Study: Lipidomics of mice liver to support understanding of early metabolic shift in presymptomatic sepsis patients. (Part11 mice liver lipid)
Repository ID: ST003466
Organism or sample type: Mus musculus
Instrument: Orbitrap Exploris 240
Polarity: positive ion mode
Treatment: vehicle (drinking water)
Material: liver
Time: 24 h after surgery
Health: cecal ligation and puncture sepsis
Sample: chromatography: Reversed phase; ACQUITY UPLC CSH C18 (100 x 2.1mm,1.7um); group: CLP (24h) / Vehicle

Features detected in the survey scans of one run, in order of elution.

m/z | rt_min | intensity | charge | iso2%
623.501 | 13.76 | 1.4e6 | 1 | 7
889.233 | 13.76 | 3.5e5 | 1 | 71
929.220 | 13.76 | 3.1e5 | 1 | 81
945.199 | 13.76 | 3.0e5 | 1 | 75
601.518 | 13.76 | 2.4e5 | - | -
1163.284 | 13.76 | 1.8e5 | - | -
1132.274 | 13.76 | 1.7e5 | - | -
782.081 | 13.76 | 1.6e5 | - | -
833.606 | 13.76 | 1.6e5 | - | -
746.327 | 13.77 | 5.8e5 | - | -
1448.160 | 13.77 | 2.3e5 | 1 | 58
730.352 | 13.77 | 2.1e5 | - | -
278.893 | 13.77 | 1.6e5 | - | -
784.621 | 13.77 | 1.6e5 | - | -
758.606 | 13.78 | 5.1e5 | 1 | -
440.358 | 13.78 | 1.7e5 | - | -
1058.256 | 13.80 | 4.1e5 | 1 | 100
1116.324 | 13.80 | 2.0e5 | - | -
1114.318 | 13.80 | 1.6e5 | - | -
658.554 | 13.81 | 1.1e6 | 1 | 15
774.601 | 13.81 | 7.9e5 | 1 | -
632.538 | 13.81 | 7.0e5 | 1 | 18
679.673 | 13.81 | 6.6e5 | 1 | -
653.657 | 13.81 | 3.4e5 | 1 | -
796.583 | 13.81 | 2.5e5 | - | -
868.681 | 13.82 | 7.0e5 | 1 | -
639.637 | 13.82 | 5.2e5 | 1 | -
566.549 | 13.82 | 4.3e5 | 1 | -
1142.221 | 13.82 | 2.6e5 | 1 | -
665.658 | 13.82 | 2.3e5 | - | -
432.280 | 13.82 | 1.9e5 | - | -
1292.239 | 13.83 | 1.9e6 | 1 | -
1232.272 | 13.83 | 1.5e6 | 1 | -
842.663 | 13.83 | 1.1e6 | 1 | 13
1088.159 | 13.83 | 7.0e5 | 1 | 34
1086.161 | 13.83 | 6.3e5 | 1 | -
1279.223 | 13.83 | 6.1e5 | 1 | 80
837.681 | 13.83 | 5.7e5 | 1 | -
1204.239 | 13.83 | 5.0e5 | 1 | 107
1278.222 | 13.83 | 4.7e5 | - | -
1263.110 | 13.83 | 3.5e5 | - | -
848.638 | 13.83 | 2.5e5 | - | -
1218.254 | 13.83 | 2.4e5 | 1 | 110
628.552 | 13.83 | 2.3e5 | - | -
361.366 | 13.83 | 2.3e5 | - | -
1237.098 | 13.83 | 2.2e5 | - | -
792.670 | 13.83 | 1.9e5 | - | -
686.202 | 13.83 | 1.9e5 | - | -
1257.107 | 13.83 | 1.7e5 | - | -
1117.327 | 13.83 | 1.6e5 | - | -
777.235 | 13.83 | 1.6e5 | - | -
680.619 | 13.84 | 1.3e6 | 1 | 11
1264.205 | 13.84 | 9.3e5 | 1 | 104
1077.286 | 13.84 | 7.2e5 | 1 | -
1132.349 | 13.84 | 5.0e5 | - | -
694.635 | 13.84 | 3.4e5 | 1 | -
603.535 | 13.84 | 3.0e5 | - | -
1258.107 | 13.84 | 2.4e5 | 1 | 82
978.834 | 13.84 | 2.1e5 | - | -
337.273 | 13.84 | 2.0e5 | - | -
1160.363 | 13.84 | 1.6e5 | - | -
806.647 | 13.85 | 1.7e6 | 1 | 15
789.684 | 13.85 | 1.7e6 | 1 | 14
784.666 | 13.85 | 1.6e6 | 1 | 13
664.588 | 13.85 | 1.4e6 | 1 | -
669.544 | 13.85 | 1.2e6 | 1 | -
685.517 | 13.85 | 6.1e5 | - | -
922.770 | 13.85 | 2.5e5 | 1 | -
692.619 | 13.85 | 2.5e5 | 1 | -
341.305 | 13.85 | 2.2e5 | - | -
955.759 | 13.85 | 2.1e5 | - | -
950.801 | 13.86 | 3.0e5 | 1 | -
1445.382 | 13.86 | 2.7e5 | 1 | -
698.255 | 13.87 | 9.7e5 | 1 | 44
1083.256 | 13.87 | 7.1e5 | 1 | 52
1082.254 | 13.87 | 6.1e5 | - | -
496.421 | 13.87 | 2.2e5 | - | -
1054.221 | 13.87 | 2.2e5 | - | -
705.688 | 13.88 | 1.0e6 | 1 | -
1314.201 | 13.88 | 4.2e5 | - | -
692.674 | 13.89 | 2.7e5 | - | -
804.489 | 13.89 | 2.0e5 | - | -
693.687 | 13.90 | 1.6e6 | 1 | -
602.587 | 13.90 | 1.5e6 | 1 | -
658.553 | 13.90 | 6.3e5 | - | -
686.440 | 13.90 | 6.3e5 | - | -
701.409 | 13.90 | 6.0e5 | - | -
679.671 | 13.90 | 4.6e5 | - | -
282.905 | 13.90 | 1.9e5 | - | -
1076.286 | 13.92 | 1.8e6 | 1 | 44
827.700 | 13.92 | 6.5e5 | 1 | -
684.203 | 13.92 | 4.1e5 | - | -
388.254 | 13.92 | 3.0e5 | - | -
543.340 | 13.92 | 2.6e5 | - | -
274.274 | 13.92 | 2.5e5 | - | -
665.499 | 13.92 | 2.3e5 | - | -
572.437 | 13.92 | 2.3e5 | - | -
239.149 | 13.92 | 2.3e5 | - | -
424.897 | 13.92 | 2.0e5 | - | -
690.503 | 13.92 | 1.7e5 | - | -
1074.288 | 13.93 | 1.6e6 | 1 | -
1261.372 | 13.93 | 1.2e6 | - | -
1221.162 | 13.93 | 1.1e6 | 1 | 58
1222.530 | 13.93 | 1.1e6 | - | -
203.086 | 13.93 | 1.1e6 | - | -
1130.350 | 13.93 | 1.1e6 | 1 | 72
1241.273 | 13.93 | 1.0e6 | 1 | -
1326.226 | 13.93 | 1.0e6 | 1 | -
1247.357 | 13.93 | 8.2e5 | - | -
1116.241 | 13.93 | 8.0e5 | 1 | 86
1119.242 | 13.93 | 7.8e5 | 1 | -
1221.198 | 13.93 | 7.3e5 | 1 | -
1312.195 | 13.93 | 4.9e5 | - | -
1173.305 | 13.93 | 4.6e5 | 1 | -
1176.295 | 13.93 | 3.9e5 | 1 | -
227.449 | 13.93 | 3.8e5 | - | -
438.379 | 13.93 | 3.5e5 | - | -
355.070 | 13.93 | 3.4e5 | - | -
765.577 | 13.93 | 3.1e5 | - | -
810.599 | 13.93 | 2.9e5 | 2 | -
682.487 | 13.93 | 2.9e5 | - | -
220.935 | 13.93 | 2.8e5 | - | -
1310.193 | 13.93 | 2.8e5 | 1 | -
768.559 | 13.93 | 2.8e5 | - | -
470.369 | 13.93 | 2.6e5 | - | -
305.591 | 13.93 | 2.6e5 | - | -
823.666 | 13.94 | 1.1e6 | 1 | -
1190.313 | 13.94 | 9.9e5 | 1 | -
1134.254 | 13.94 | 9.7e5 | 1 | 104
1186.307 | 13.94 | 6.5e5 | - | -
359.029 | 13.94 | 4.8e5 | - | -
299.062 | 13.94 | 4.2e5 | - | -
624.236 | 13.94 | 3.7e5 | - | -
610.184 | 13.94 | 3.4e5 | - | -
285.010 | 13.94 | 3.2e5 | - | -
687.443 | 13.94 | 2.3e5 | - | -
556.442 | 13.94 | 2.2e5 | - | -
1332.222 | 13.94 | 2.0e5 | - | -
616.463 | 13.94 | 1.7e5 | - | -
685.436 | 13.95 | 1.1e6 | - | -
1383.290 | 13.95 | 6.3e5 | - | -
1164.283 | 13.95 | 3.7e5 | - | -
724.534 | 13.95 | 3.5e5 | - | -
1162.287 | 13.95 | 3.0e5 | - | -
998.289 | 13.95 | 2.8e5 | 1 | -
760.224 | 13.95 | 2.8e5 | - | -
828.650 | 13.96 | 1.8e6 | 1 | 20
522.443 | 13.96 | 1.1e6 | 1 | -
564.644 | 13.96 | 1.0e6 | 1 | -
849.579 | 13.96 | 6.0e5 | 1 | -
870.697 | 13.96 | 5.3e5 | 1 | -
857.684 | 13.96 | 3.5e5 | - | -
936.306 | 13.96 | 3.0e5 | - | -
344.228 | 13.96 | 1.8e5 | - | -
1097.399 | 13.97 | 1.7e6 | 1 | 64
1096.399 | 13.97 | 1.5e6 | - | -
833.605 | 13.97 | 1.3e6 | 1 | -
1237.179 | 13.97 | 1.2e6 | 1 | 65
1068.365 | 13.97 | 8.0e5 | 1 | 90
1061.271 | 13.97 | 6.4e5 | 1 | -
884.713 | 13.97 | 6.1e5 | 1 | -
1083.371 | 13.97 | 5.6e5 | 1 | -
818.225 | 13.97 | 4.8e5 | - | -
1082.371 | 13.97 | 4.5e5 | - | -
819.226 | 13.97 | 4.1e5 | - | -
820.224 | 13.97 | 4.1e5 | - | -
983.292 | 13.97 | 2.2e5 | - | -
285.221 | 13.97 | 2.1e5 | - | -
669.543 | 13.98 | 1.1e6 | 1 | -
664.588 | 13.98 | 1.1e6 | 1 | -
685.517 | 13.98 | 5.3e5 | 1 | -
1114.342 | 13.98 | 5.1e5 | 1 | 58
1112.339 | 13.98 | 4.2e5 | 1 | -
1443.257 | 13.98 | 3.4e5 | 1 | -
1446.257 | 13.98 | 2.6e5 | - | -
1286.271 | 13.98 | 1.7e5 | 1 | -
1388.192 | 13.99 | 5.9e5 | 1 | 62
1324.321 | 13.99 | 2.7e5 | - | -
1322.322 | 13.99 | 2.4e5 | - | -
848.515 | 13.99 | 1.9e5 | - | -
860.326 | 14.00 | 1.2e6 | 1 | 69
631.527 | 14.00 | 2.0e5 | - | -
776.653 | 14.00 | 1.6e5 | - | -
802.667 | 14.01 | 9.7e5 | 1 | 13
1103.319 | 14.01 | 4.3e5 | 1 | 58
1140.735 | 14.01 | 4.0e5 | 1 | -
1217.236 | 14.01 | 2.0e5 | - | -
1067.645 | 14.01 | 1.7e5 | 1 | -
1075.288 | 14.03 | 1.4e6 | 1 | 57
622.613 | 14.03 | 1.3e6 | 1 | 12
1131.350 | 14.03 | 9.6e5 | 1 | 65
1204.239 | 14.03 | 9.1e5 | 1 | 95
644.596 | 14.03 | 8.1e5 | 1 | -
593.598 | 14.03 | 5.4e5 | 1 | -
1218.254 | 14.03 | 4.7e5 | 1 | -
596.598 | 14.03 | 4.5e5 | 1 | -
1102.317 | 14.03 | 3.8e5 | - | -
695.701 | 14.03 | 2.7e5 | - | -
1117.335 | 14.03 | 2.2e5 | 1 | 67
618.580 | 14.03 | 2.2e5 | - | -
1080.237 | 14.03 | 2.2e5 | 1 | 78
1095.218 | 14.03 | 1.9e5 | 1 | 103
1079.238 | 14.03 | 1.8e5 | - | -
1198.139 | 14.03 | 1.7e5 | - | -
666.687 | 14.04 | 5.6e5 | 1 | -
968.224 | 14.05 | 1.9e5 | 1 | -
967.225 | 14.05 | 1.7e5 | - | -
587.423 | 14.06 | 4.4e5 | 1 | -
677.548 | 14.06 | 1.7e5 | - | -
548.459 | 14.07 | 1.3e6 | 1 | 12
666.640 | 14.08 | 3.3e5 | 1 | -
688.622 | 14.08 | 2.8e5 | 1 | -
758.607 | 14.08 | 2.4e5 | 1 | -
653.549 | 14.08 | 1.7e5 | - | -
707.703 | 14.09 | 1.2e6 | 1 | 13
616.603 | 14.09 | 9.4e5 | 1 | 13
672.568 | 14.09 | 3.7e5 | 1 | -
734.666 | 14.09 | 2.1e5 | 1 | -
721.719 | 14.09 | 1.9e5 | - | -
678.605 | 14.09 | 1.8e5 | 1 | -
1172.306 | 14.10 | 1.4e6 | 1 | -
648.629 | 14.10 | 8.7e5 | 1 | 13
1144.273 | 14.10 | 5.8e5 | 1 | 78
670.611 | 14.10 | 5.0e5 | 1 | -
1159.286 | 14.10 | 3.9e5 | 1 | 60
1158.285 | 14.10 | 3.2e5 | - | -
693.688 | 14.10 | 2.8e5 | 1 | -
1190.313 | 14.10 | 2.2e5 | - | -
640.625 | 14.10 | 1.7e5 | - | -
608.598 | 14.11 | 1.3e6 | 1 | -
630.580 | 14.11 | 1.2e6 | 1 | -
1208.298 | 14.11 | 5.5e5 | 1 | 53
590.587 | 14.11 | 5.2e5 | 1 | -
681.687 | 14.11 | 4.6e5 | 1 | -
1382.290 | 14.11 | 3.9e5 | - | -
1206.304 | 14.11 | 3.8e5 | 1 | -
1135.255 | 14.11 | 3.1e5 | - | -
1192.314 | 14.11 | 2.7e5 | 1 | 38
1263.359 | 14.11 | 2.5e5 | 1 | -
646.553 | 14.11 | 1.8e5 | - | -
798.681 | 14.13 | 2.5e5 | 1 | -
918.695 | 14.13 | 1.8e5 | - | -
1024.339 | 14.13 | 1.7e5 | 1 | -
690.603 | 14.14 | 2.3e5 | - | -
820.664 | 14.14 | 2.2e5 | 1 | -
711.528 | 14.14 | 1.6e5 | - | -
1232.272 | 14.15 | 1.6e6 | 1 | -
1220.254 | 14.15 | 3.7e5 | - | -
569.433 | 14.15 | 3.6e5 | - | -
1218.253 | 14.15 | 3.1e5 | - | -
1323.323 | 14.15 | 2.8e5 | - | -
1281.367 | 14.15 | 2.3e5 | - | -
695.559 | 14.15 | 2.1e5 | - | -
1326.322 | 14.15 | 1.6e5 | - | -
1224.302 | 14.16 | 3.5e5 | 1 | -
889.303 | 14.16 | 2.5e5 | - | -
890.303 | 14.16 | 2.3e5 | 1 | -
452.394 | 14.16 | 1.6e5 | - | -
888.304 | 14.17 | 2.5e5 | - | -
816.300 | 14.18 | 7.0e5 | 1 | 59
760.621 | 14.18 | 3.8e5 | - | -
702.413 | 14.18 | 2.6e5 | - | -
841.714 | 14.18 | 2.0e5 | - | -
749.548 | 14.19 | 1.7e6 | 1 | 24
656.595 | 14.19 | 1.3e6 | 1 | -
765.521 | 14.19 | 1.0e6 | 1 | 27
1140.733 | 14.19 | 6.4e5 | 1 | -
223.064 | 14.19 | 3.7e5 | - | -
721.595 | 14.19 | 3.6e5 | - | -
1067.646 | 14.19 | 3.2e5 | - | -
786.639 | 14.19 | 2.9e5 | - | -
368.425 | 14.19 | 2.6e5 | - | -
708.705 | 14.19 | 2.5e5 | - | -
350.892 | 14.19 | 2.3e5 | - | -
297.082 | 14.19 | 2.2e5 | - | -
587.366 | 14.19 | 1.8e5 | - | -
634.614 | 14.20 | 1.4e6 | 1 | -
1321.377 | 14.20 | 8.1e5 | - | -
1295.165 | 14.20 | 8.0e5 | 1 | -
203.086 | 14.20 | 7.9e5 | - | -
1315.293 | 14.20 | 7.4e5 | 1 | -
1296.205 | 14.20 | 6.7e5 | - | -
1296.565 | 14.20 | 6.7e5 | - | -
772.622 | 14.20 | 4.4e5 | 1 | -
616.603 | 14.20 | 3.8e5 | - | -
521.327 | 14.20 | 3.4e5 | - | -
760.463 | 14.20 | 3.0e5 | - | -
758.260 | 14.20 | 2.8e5 | - | -
628.195 | 14.20 | 2.7e5 | - | -
1259.330 | 14.20 | 2.4e5 | - | -
355.070 | 14.20 | 2.2e5 | - | -
227.451 | 14.20 | 2.1e5 | - | -
745.547 | 14.20 | 2.0e5 | - | -
359.029 | 14.20 | 2.0e5 | - | -
992.738 | 14.20 | 1.9e5 | - | -
642.479 | 14.20 | 1.7e5 | - | -
1335.392 | 14.21 | 1.0e6 | - | -
905.668 | 14.21 | 5.5e5 | 1 | -
638.656 | 14.21 | 3.9e5 | - | -
748.543 | 14.21 | 3.6e5 | - | -
1281.362 | 14.21 | 3.2e5 | - | -
512.416 | 14.21 | 3.0e5 | - | -
299.062 | 14.21 | 2.8e5 | - | -
781.583 | 14.21 | 2.6e5 | - | -
540.447 | 14.21 | 2.5e5 | - | -
424.363 | 14.21 | 2.5e5 | - | -
899.653 | 14.21 | 2.4e5 | - | -
427.328 | 14.21 | 1.8e5 | - | -
740.554 | 14.21 | 1.7e5 | - | -
611.628 | 14.21 | 1.7e5 | - | -
332.331 | 14.21 | 1.6e5 | - | -
844.679 | 14.22 | 2.7e5 | - | -
537.536 | 14.22 | 2.5e5 | - | -
1280.362 | 14.22 | 2.4e5 | - | -
720.874 | 14.22 | 2.4e5 | - | -
870.697 | 14.22 | 1.9e5 | - | -
475.415 | 14.22 | 1.7e5 | - | -
269.226 | 14.23 | 5.3e5 | - | -
1283.364 | 14.23 | 1.8e5 | - | -
331.248 | 14.23 | 1.7e5 | - | -
1200.071 | 14.23 | 1.6e5 | - | -
656.620 | 14.25 | 1.7e6 | 1 | 12
642.604 | 14.25 | 1.7e6 | 1 | -
687.514 | 14.25 | 1.1e6 | 1 | -
597.545 | 14.25 | 5.9e5 | - | -
670.636 | 14.25 | 5.1e5 | - | -
1232.040 | 14.25 | 4.5e5 | 1 | -
313.274 | 14.25 | 3.6e5 | - | -
750.408 | 14.25 | 3.3e5 | 1 | 51
749.485 | 14.25 | 3.3e5 | - | -
755.501 | 14.25 | 2.8e5 | - | -
682.504 | 14.25 | 2.6e5 | - | -
817.472 | 14.25 | 2.5e5 | - | -
704.507 | 14.25 | 2.5e5 | - | -
341.305 | 14.26 | 4.1e5 | - | -
677.485 | 14.26 | 3.7e5 | - | -
950.801 | 14.26 | 2.7e5 | - | -
710.394 | 14.26 | 1.8e5 | - | -
1242.079 | 14.27 | 3.3e5 | 1 | -
894.695 | 14.27 | 3.0e5 | 1 | -
1057.276 | 14.28 | 1.5e6 | 1 | 64
661.517 | 14.28 | 5.5e5 | 1 | -
1112.342 | 14.28 | 2.1e5 | 1 | -
682.635 | 14.28 | 1.8e5 | - | -
1170.417 | 14.29 | 1.9e6 | 1 | 90
1056.275 | 14.29 | 1.3e6 | - | -
645.543 | 14.29 | 1.3e6 | 1 | -
640.588 | 14.29 | 1.1e6 | 1 | -
1156.386 | 14.29 | 6.7e5 | 1 | 68
721.596 | 14.29 | 6.4e5 | 1 | -
1142.383 | 14.29 | 6.2e5 | 1 | -
671.559 | 14.29 | 4.4e5 | 1 | -
685.204 | 14.29 | 3.0e5 | 1 | -
716.640 | 14.29 | 2.7e5 | - | -
1141.367 | 14.29 | 1.8e5 | - | -
1122.240 | 14.29 | 1.7e5 | - | -
700.254 | 14.29 | 1.6e5 | - | -
1155.381 | 14.30 | 4.4e5 | - | -
666.604 | 14.30 | 4.3e5 | 1 | -
636.629 | 14.30 | 1.7e5 | - | -
782.082 | 14.30 | 1.6e5 | - | -
1187.357 | 14.31 | 4.2e5 | - | -
724.042 | 14.31 | 1.8e5 | - | -
1130.294 | 14.32 | 9.4e5 | 1 | 102
771.608 | 14.32 | 7.1e5 | - | -
770.608 | 14.32 | 6.3e5 | - | -
758.607 | 14.32 | 3.7e5 | - | -
1186.359 | 14.32 | 3.0e5 | - | -
1190.367 | 14.32 | 2.3e5 | - | -
533.280 | 14.32 | 1.8e5 | - | -
566.570 | 14.32 | 1.6e5 | - | -
590.550 | 14.32 | 1.6e5 | - | -
785.620 | 14.33 | 4.3e5 | - | -
774.356 | 14.33 | 3.3e5 | - | -
645.488 | 14.33 | 1.7e5 | - | -
1332.222 | 14.33 | 1.6e5 | - | -
1397.170 | 14.34 | 1.1e6 | 1 | 63
554.176 | 14.34 | 2.1e5 | - | -
1281.311 | 14.34 | 1.9e5 | - | -
956.707 | 14.34 | 1.8e5 | - | -
1144.271 | 14.34 | 1.6e5 | 1 | -
735.734 | 14.36 | 1.0e6 | 1 | -
749.749 | 14.36 | 8.8e5 | 1 | -
870.695 | 14.36 | 6.8e5 | 1 | -
732.581 | 14.36 | 6.3e5 | 1 | -
800.572 | 14.36 | 3.9e5 | - | -
868.555 | 14.36 | 3.3e5 | - | -
836.956 | 14.36 | 1.9e5 | - | -
658.511 | 14.36 | 1.9e5 | - | -
784.666 | 14.36 | 1.8e5 | - | -
527.435 | 14.36 | 1.7e5 | - | -
1296.251 | 14.37 | 1.9e6 | 1 | 50
706.682 | 14.37 | 1.1e6 | - | -
738.598 | 14.37 | 7.9e5 | 1 | -
692.665 | 14.37 | 4.6e5 | - | -
772.275 | 14.37 | 4.3e5 | - | -
656.582 | 14.37 | 3.8e5 | 1 | -
1386.288 | 14.37 | 3.7e5 | 1 | -
773.274 | 14.37 | 3.7e5 | - | -
774.562 | 14.37 | 3.5e5 | - | -
